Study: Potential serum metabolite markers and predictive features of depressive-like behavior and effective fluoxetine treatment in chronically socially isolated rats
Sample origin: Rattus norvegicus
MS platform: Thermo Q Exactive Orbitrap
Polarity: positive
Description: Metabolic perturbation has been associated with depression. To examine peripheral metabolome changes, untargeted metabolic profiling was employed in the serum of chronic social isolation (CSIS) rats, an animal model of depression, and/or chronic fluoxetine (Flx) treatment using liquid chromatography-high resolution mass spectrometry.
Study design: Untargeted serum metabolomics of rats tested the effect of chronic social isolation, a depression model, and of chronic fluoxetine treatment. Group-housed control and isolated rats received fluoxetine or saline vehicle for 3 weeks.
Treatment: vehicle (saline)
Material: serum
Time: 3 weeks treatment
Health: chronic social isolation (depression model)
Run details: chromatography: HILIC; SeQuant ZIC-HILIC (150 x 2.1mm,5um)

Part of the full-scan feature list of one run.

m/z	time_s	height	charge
71.0723	554	1.9e5	-
124.9942	554	7.0e4	-
496.3883	557	8.6e5	-
155.0684	557	6.1e5	-
102.0548	557	5.3e5	-
103.0864	557	5.0e5	-
83.0575	560	1.1e6	-
584.3331	560	1.0e6	1
492.3071	560	6.1e5	-
189.1229	560	5.3e5	-
586.3484	560	5.2e5	-
802.6849	560	2.1e5	-
138.9949	560	9.9e4	-
72.0807	563	1.6e6	-
815.6969	563	1.0e6	-
204.1225	563	8.2e5	-
542.3232	563	7.2e5	1
195.1234	563	6.4e5	-
90.0911	563	5.7e5	-
380.2547	563	5.0e5	-
221.1101	563	4.1e5	-
111.0550	563	3.5e5	-
88.0755	563	2.4e5	-
382.2701	563	1.9e5	-
83.0524	563	1.4e5	-
829.7116	563	1.3e5	-
168.0385	563	1.0e5	-
127.0120	563	9.6e4	-
220.0883	563	7.7e4	-
223.1070	567	1.4e6	-
141.0655	567	1.2e6	-
512.3331	567	1.2e6	-
120.1016	567	1.1e6	-
468.3432	567	8.2e5	-
328.1379	567	8.1e5	1
60.0445	567	7.8e5	-
480.3434	567	6.3e5	-
74.0962	567	4.8e5	-
129.1019	567	4.4e5	-
245.1488	567	3.8e5	-
